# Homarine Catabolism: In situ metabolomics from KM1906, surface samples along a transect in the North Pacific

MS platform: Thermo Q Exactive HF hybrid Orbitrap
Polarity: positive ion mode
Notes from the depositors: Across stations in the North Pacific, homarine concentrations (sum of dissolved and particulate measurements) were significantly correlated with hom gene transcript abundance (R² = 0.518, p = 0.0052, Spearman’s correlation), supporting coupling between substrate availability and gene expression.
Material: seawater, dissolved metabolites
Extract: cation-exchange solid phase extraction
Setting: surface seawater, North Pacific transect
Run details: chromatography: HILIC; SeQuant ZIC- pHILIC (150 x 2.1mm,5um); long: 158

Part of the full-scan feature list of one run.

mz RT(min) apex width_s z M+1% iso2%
137.096 2.24 4.8e4 5 - - -
105.044 2.24 4.0e4 28 - - -
185.071 2.24 4.0e4 7 - - -
165.091 2.24 3.9e4 13 - - -
384.359 2.24 3.9e4 26 - - -
192.102 2.24 3.6e4 4 - - -
195.088 2.24 3.4e4 19 - - -
192.066 2.24 3.0e4 6 - - -
237.102 2.24 3.0e4 8 - - -
162.055 2.24 2.6e4 6 - - -
195.134 2.25 8.8e4 3 - - -
169.086 2.25 8.7e4 5 - - -
232.154 2.25 8.4e4 5 - - -
243.076 2.25 8.3e4 5 - - -
229.118 2.25 7.9e4 6 - - -
217.061 2.25 7.9e4 5 - - -
187.087 2.25 7.5e4 5 - - -
164.071 2.25 7.5e4 5 - - -
184.181 2.25 7.4e4 309 - - -
240.077 2.25 7.4e4 5 - - -
213.123 2.25 7.4e4 4 - - -
128.050 2.25 7.3e4 6 - - -
240.066 2.25 7.2e4 8 - - -
230.140 2.25 7.2e4 22 - - -
196.097 2.25 7.1e4 6 - - -
182.118 2.25 7.0e4 7 - - -
178.050 2.25 6.9e4 7 - - -
257.056 2.25 6.9e4 4 - - -
142.086 2.25 6.8e4 9 - - -
220.133 2.25 6.7e4 426 - - -
291.077 2.25 6.6e4 5 - - -
149.071 2.25 6.3e4 5 - - -
209.129 2.25 6.3e4 8 - - -
171.102 2.25 6.3e4 11 - - -
256.166 2.25 6.3e4 5 - - -
181.097 2.25 6.1e4 7 - - -
222.113 2.25 6.1e4 5 - - -
153.102 2.25 6.1e4 7 - - -
155.082 2.25 5.7e4 5 - - -
245.150 2.25 5.7e4 7 - - -
158.081 2.25 5.6e4 6 - - -
264.181 2.25 5.5e4 6 - - -
346.175 2.25 5.5e4 7 - - -
292.061 2.25 5.4e4 7 - - -
228.123 2.25 5.3e4 8 - - -
204.123 2.25 5.3e4 7 - - -
211.108 2.25 5.3e4 7 - - -
212.128 2.25 4.7e4 5 - - -
293.092 2.25 4.6e4 5 - - -
193.134 2.25 4.6e4 5 - - -
289.097 2.25 4.6e4 9 - - -
424.264 2.25 4.3e4 18 - - -
229.061 2.25 4.2e4 8 - - -
178.086 2.25 4.2e4 13 - - -
140.071 2.25 4.2e4 15 - - -
210.113 2.25 4.1e4 7 - - -
281.056 2.25 4.0e4 6 - - -
205.061 2.25 4.0e4 7 - - -
244.264 2.25 3.9e4 31 - - -
324.217 2.25 3.5e4 31 - - -
265.069 2.25 3.4e4 15 - - -
167.082 2.25 3.4e4 10 - - -
218.139 2.25 3.1e4 7 - - -
280.176 2.27 8.3e4 4 - - -
293.158 2.27 7.2e4 4 - - -
315.158 2.27 6.5e4 3 - - -
116.071 2.27 5.2e4 10 - - -
149.096 2.27 4.8e4 6 - - -
82.066 2.27 4.8e4 16 - - -
166.050 2.27 4.5e4 10 - - -
300.135 2.27 4.1e4 5 - - -
280.061 2.27 3.9e4 7 - - -
128.071 2.27 3.5e4 22 - - -
191.084 2.27 3.3e4 6 - - -
105.074 2.28 7.4e4 197 - - -
328.164 2.28 4.5e4 9 - - -
133.105 2.28 2.6e4 76 - - -
250.051 2.30 4.3e4 17 - - -
97.992 2.30 3.7e4 25 - - -
235.081 2.30 3.6e4 15 - - -
136.112 2.30 2.7e4 21 - - -
315.301 2.31 6.0e4 15 - - -
213.160 2.31 2.0e4 22 - - -
252.961 2.31 1.9e4 5 - - -
194.080 2.33 1.8e4 6 - - -
168.946 2.34 2.9e4 11 - - -
179.064 2.34 2.3e4 16 - - -
123.041 2.34 1.5e4 7 - - -
139.018 2.36 5.9e4 16 - - -
256.060 2.36 3.2e4 19 - - -
166.975 2.36 1.9e4 12 - - -
153.077 2.36 1.6e4 13 - - -
134.090 2.38 2.3e4 32 - - -
188.054 2.38 1.8e4 9 - - -
338.056 2.38 1.8e4 11 - - -
120.081 2.38 1.6e4 7 - - -
111.056 2.39 7.6e4 17 - - -
75.094 2.39 2.4e4 11 - - -
227.355 2.39 2.3e4 35 - - -
251.985 2.39 1.8e4 8 - - -
126.055 2.39 1.6e4 7 - - -
401.887 2.41 1.7e4 16 - - -
240.919 2.41 1.6e4 25 - - -
212.033 2.42 4.0e4 14 - - -
186.197 2.42 2.3e4 85 - - -
190.069 2.42 1.8e4 9 - - -
140.082 2.42 1.8e4 6 - - -
271.957 2.44 5.5e4 19 - - -
216.096 2.44 4.4e4 9 - - -
313.178 2.44 3.6e4 45 - - -
153.102 2.44 2.3e4 7 - - -
262.144 2.44 1.9e4 10 - - -
382.130 2.44 1.8e4 9 - - -
144.928 2.45 3.8e4 35 - - -
278.903 2.45 3.3e4 30 - - -
384.146 2.45 1.6e4 8 - - -
190.061 2.45 1.5e4 9 - - -
316.196 2.47 2.1e4 6 - - -
288.113 2.47 1.6e4 15 - - -
265.061 2.47 1.5e4 5 - - -
150.128 2.49 1.7e4 21 - - -
353.936 2.50 4.8e4 33 - - -
124.040 2.50 4.7e4 13 - - -
193.102 2.50 3.4e4 20 - - -
72.045 2.50 2.5e4 30 - - -
226.211 2.50 2.0e4 20 - - -
319.055 2.50 1.8e4 22 - - -
145.097 2.50 1.7e4 16 - - -
184.061 2.52 2.1e4 19 - - -
121.040 2.52 1.5e4 4 - - -
315.191 2.53 8.2e4 42 - - -
360.248 2.53 7.9e4 35 - - -
116.127 2.53 3.4e4 175 - - -
149.014 2.53 1.7e4 6 - - -
136.103 2.55 2.7e4 20 - - -
71.069 2.55 2.1e4 119 - - -
358.236 2.56 3.2e4 20 - - -
135.055 2.58 4.9e4 19 - - -
154.123 2.58 1.9e4 24 - - -
304.176 2.58 1.9e4 19 - - -
208.191 2.58 1.8e4 6 - - -
253.061 2.58 1.8e4 9 - - -
167.082 2.58 1.7e4 7 - - -
278.203 2.58 1.5e4 7 - - -
163.039 2.59 6.6e4 14 - - -
286.118 2.59 3.9e4 18 - - -
399.891 2.59 2.3e4 18 - - -
139.076 2.59 2.0e4 17 - - -
166.144 2.59 1.9e4 53 - - -
460.270 2.59 1.8e4 5 - - -
388.212 2.59 1.8e4 6 - - -
162.033 2.61 6.3e4 12 - - -
123.056 2.61 6.1e4 24 - - -
438.380 2.61 2.0e4 18 - - -
117.066 2.61 1.7e4 40 - - -
160.023 2.61 1.5e4 18 - - -
182.027 2.61 1.5e4 13 - - -
158.137 2.62 2.7e4 180 - - -
113.060 2.62 2.2e4 28 - - -
91.051 2.64 2.7e4 47 - - -
240.077 2.64 1.5e4 7 - - -
71.050 2.66 2.1e4 32 - - -
346.175 2.66 1.6e4 11 - - -
204.066 2.66 1.5e4 14 - - -
100.040 2.67 1.7e4 42 - - -
84.058 2.69 3.6e4 5 - - -
165.066 2.69 1.7e4 9 - - -
183.150 2.69 1.6e4 7 - - -
124.097 2.70 3.8e4 16 - - -
170.154 2.70 1.9e4 76 - - -
198.113 2.70 1.9e4 50 - - -
361.253 2.70 1.9e4 23 - - -
126.128 2.70 1.8e4 43 - - -
384.146 2.70 1.6e4 16 - - -
154.050 2.72 2.3e4 33 - - -
118.089 2.72 1.7e4 6 - - -
264.160 2.72 1.6e4 19 - - -
84.056 2.73 4.4e4 23 - - -
117.111 2.73 2.7e4 62 - - -
106.066 2.73 2.1e4 27 - - -
273.254 2.73 2.0e4 16 - - -
250.086 2.73 1.7e4 46 - - -
343.154 2.73 1.6e4 18 - - -
121.040 2.73 1.6e4 18 - - -
356.280 2.73 1.5e4 13 - - -
85.051 2.75 2.6e4 9 - - -
179.064 2.75 2.4e4 27 - - -
128.144 2.75 1.7e4 21 - - -
156.150 2.76 3.2e4 43 - - -
382.877 2.76 2.2e4 76 - - -
243.055 2.76 2.0e4 17 - - -
105.070 2.76 2.0e4 22 - - -
401.887 2.76 1.7e4 8 - - -
230.175 2.76 1.6e4 14 - - -
121.101 2.76 1.5e4 11 - - -
184.097 2.78 2.5e4 6 - - -
182.118 2.78 1.9e4 29 - - -
73.040 2.78 1.9e4 9 - - -
183.149 2.78 1.8e4 24 - - -
124.112 2.78 1.7e4 13 - - -
218.212 2.78 1.6e4 19 - - -
189.149 2.78 1.6e4 24 - - -
251.223 2.79 2.0e4 14 - - -
289.097 2.79 1.8e4 6 - - -
233.186 2.79 1.8e4 14 - - -
84.045 2.79 1.5e4 13 - - -
66.035 2.81 2.6e4 38 - - -
137.035 2.81 2.6e4 14 - - -
162.066 2.81 1.9e4 23 - - -
138.066 2.82 3.5e4 89 - - -
382.130 2.82 1.6e4 22 - - -
137.107 2.84 2.1e4 19 - - -
143.107 2.84 1.8e4 17 - - -
155.045 2.86 3.7e4 22 - - -
318.028 2.86 3.6e4 141 - - -
474.894 2.86 3.3e4 116 - - -
193.134 2.86 2.6e4 43 - - -
125.082 2.86 2.2e4 28 - - -
302.306 2.86 2.1e4 16 - - -
160.133 2.86 1.4e4 19 - - -
142.004 2.87 2.4e4 25 - - -
253.061 2.87 1.5e4 10 - - -
68.050 2.89 2.2e4 34 - - -
205.061 2.89 1.9e4 20 - - -
158.097 2.89 1.9e4 76 - - -
314.147 2.89 1.8e4 33 - - -
394.353 2.89 1.6e4 11 - - -
209.013 2.90 1.8e4 54 - - -
141.983 2.90 1.7e4 29 - - -
294.952 2.92 7.3e4 162 - - -
153.057 2.92 2.4e4 16 - - -
193.095 2.92 1.8e4 48 - - -
227.201 2.92 1.7e4 51 - - -
240.077 2.92 1.5e4 20 - - -
213.160 2.93 2.4e4 64 - - -
493.328 2.93 2.2e4 125 - - -
190.061 2.93 1.8e4 10 - - -
552.872 2.95 1.9e4 12 - - -
227.347 2.95 1.9e4 13 - - -
200.128 2.95 1.7e4 26 - - -
239.128 2.95 1.7e4 43 - - -
273.254 2.96 2.3e4 38 - - -
126.066 2.96 2.0e4 27 - - -
197.021 2.96 1.7e4 22 - - -
105.034 2.96 1.7e4 31 - - -
305.108 2.96 1.7e4 9 - - -
438.380 2.96 1.6e4 20 - - -
366.373 2.96 1.5e4 8 - - -
176.071 2.98 3.0e4 28 - - -
165.139 2.98 1.8e4 20 - - -
242.045 2.98 1.4e4 22 - - -
322.910 2.99 2.2e4 60 - - -
212.165 2.99 1.9e4 22 - - -
172.133 2.99 1.8e4 10 - - -
154.032 2.99 1.7e4 6 - - -
371.327 2.99 1.6e4 6 - - -
181.015 2.99 1.6e4 7 - - -
131.075 3.01 7.2e4 20 - - -
335.978 3.01 4.3e4 60 - - -
203.139 3.01 2.3e4 56 - - -
243.207 3.01 2.0e4 90 - - -
191.013 3.01 1.9e4 22 - - -
416.374 3.03 2.0e4 30 - - -
109.065 3.03 1.6e4 14 - - -
447.347 3.03 1.5e4 7 - - -
104.107 3.04 1.9e4 62 - - -
227.345 3.04 1.8e4 9 - - -
318.300 3.04 1.8e4 19 - - -
128.144 3.04 1.7e4 44 - - -
126.075 3.04 1.5e4 10 - - -
394.353 3.04 1.5e4 5 - - -
156.044 3.06 4.8e4 32 - - -
160.133 3.06 1.6e4 7 - - -
164.034 3.07 7.0e4 52 - - -
264.160 3.07 1.8e4 20 - - -
183.169 3.07 1.8e4 16 - - -
202.144 3.07 1.7e4 21 - - -
316.188 3.07 1.6e4 33 - - -
172.039 3.10 1.6e4 30 - - -
261.121 3.12 6.3e4 129 - - -
105.070 3.12 1.7e4 12 - - -
141.066 3.12 1.7e4 39 - - -
160.023 3.12 1.6e4 6 - - -
233.186 3.12 1.5e4 8 - - -
113.060 3.13 1.8e4 48 - - -
185.117 3.13 1.5e4 12 - - -
168.102 3.15 1.6e4 12 - - -
117.139 3.15 1.5e4 13 - - -
265.061 3.17 2.1e4 21 - - -
121.059 3.17 1.8e4 28 - - -
104.037 3.17 1.7e4 23 - - -
356.280 3.18 1.5e4 59 - - -
148.051 3.20 2.0e4 37 - - -
60.058 3.20 1.6e4 12 - - -
97.992 3.21 1.8e4 10 - - -
184.108 3.23 1.8e4 11 - - -
141.983 3.23 1.7e4 23 - - -
343.154 3.23 1.5e4 15 - - -
208.170 3.24 2.3e4 65 - - -
227.341 3.24 1.5e4 20 - - -
186.066 3.26 7.4e4 38 - - -
216.096 3.26 3.0e4 7 - - -
153.091 3.26 2.3e4 121 - - -
337.329 3.26 1.9e4 8 - - -
125.082 3.26 1.9e4 20 - - -
137.107 3.26 1.8e4 31 - - -
168.123 3.27 1.8e4 7 - - -
394.353 3.29 1.7e4 10 - - -
71.050 3.29 1.6e4 18 - - -
302.306 3.31 1.5e4 7 - - -
189.149 3.32 1.8e4 5 - - -
428.276 3.32 1.7e4 50 - - -
105.034 3.32 1.6e4 17 - - -
552.872 3.34 2.2e4 21 - - -
117.066 3.34 1.6e4 27 - - -
246.243 3.37 1.8e4 40 - - -
340.268 3.38 5.8e4 160 - - -
151.050 3.38 2.6e4 21 - - -
113.071 3.38 2.4e4 71 - - -
709.516 3.38 1.9e4 35 - - -
399.891 3.38 1.9e4 111 - - -
162.984 3.38 1.9e4 11 - - -
230.085 3.38 1.7e4 25 - - -
121.053 3.40 1.8e4 11 - - -
140.082 3.40 1.7e4 13 - - -
200.128 3.41 1.8e4 18 - - -
97.992 3.41 1.6e4 10 - - -
60.058 3.41 1.5e4 11 - - -
180.982 3.41 1.5e4 8 - - -
153.066 3.43 2.4e4 43 - - -
160.133 3.43 1.7e4 20 - - -
120.081 3.43 1.7e4 23 - - -
265.061 3.43 1.5e4 9 - - -
152.034 3.45 4.1e4 29 - - -
121.053 3.45 1.6e4 8 - - -
284.295 3.45 1.5e4 24 - - -
126.055 3.46 4.7e4 13 - - -
185.092 3.46 2.3e4 27 - - -
141.114 3.48 8.4e4 76 - - -
343.154 3.48 2.0e4 28 - - -
183.149 3.48 1.8e4 11 - - -
302.306 3.48 1.5e4 8 - - -
138.091 3.48 1.5e4 22 - - -
521.359 3.49 1.8e4 72 - - -
156.991 3.49 1.7e4 20 - - -
160.097 3.51 2.0e4 80 - - -
246.134 3.51 2.0e4 29 - - -
297.042 3.51 1.9e4 9 - - -
108.045 3.51 1.7e4 27 - - -
261.144 3.51 1.6e4 9 - - -
143.107 3.51 1.5e4 20 - - -
71.050 3.51 1.5e4 8 - - -
175.050 3.53 4.2e4 53 - - -
198.149 3.53 1.8e4 37 - - -
150.113 3.54 3.7e4 18 - - -
227.335 3.54 1.8e4 20 - - -
150.055 3.56 6.7e4 65 - - -
278.903 3.56 2.5e4 45 - - -
256.059 3.56 1.8e4 45 - - -
278.212 3.56 1.6e4 33 - - -
75.056 3.57 9.0e4 13 - - -
130.006 3.57 3.3e4 16 - - -
98.061 3.59 4.0e4 33 - - -
117.074 3.59 2.1e4 23 - - -
145.097 3.59 2.1e4 53 - - -
234.918 3.59 1.6e4 7 - - -
128.082 3.59 1.5e4 15 - - -
142.004 3.60 1.9e4 42 - - -
199.054 3.62 1.5e4 26 - - -
236.952 3.63 2.3e4 20 - - -
482.406 3.63 1.8e4 27 - - -
88.022 3.63 1.7e4 21 - - -
109.065 3.63 1.7e4 43 - - -
111.081 3.65 1.7e4 53 - - -
183.149 3.67 1.7e4 28 - - -
228.123 3.67 1.5e4 19 - - -
709.516 3.68 1.7e4 11 - - -
183.169 3.68 1.6e4 9 - - -
198.113 3.68 1.5e4 9 - - -
127.050 3.70 2.4e4 15 - - -
253.061 3.70 2.3e4 31 - - -
138.033 3.70 1.8e4 5 - - -
394.353 3.70 1.8e4 13 - - -
193.095 3.71 1.9e4 17 - - -
153.077 3.71 1.9e4 37 - - -
302.306 3.71 1.5e4 7 - - -
217.061 3.73 3.7e4 63 - - -
304.176 3.73 1.9e4 29 - - -
181.015 3.73 1.7e4 10 - - -
213.114 3.73 1.6e4 13 - - -
202.144 3.73 1.5e4 30 - - -
140.082 3.73 1.5e4 16 - - -
136.039 3.74 6.3e4 21 - - -
93.045 3.74 4.3e4 50 - - -
126.066 3.74 1.9e4 73 - - -
177.066 3.76 3.3e4 34 - - -
229.118 3.76 1.5e4 17 - - -
319.055 3.76 1.5e4 9 - - -
188.966 3.78 6.6e4 21 - - -
190.964 3.78 6.1e4 21 - - -
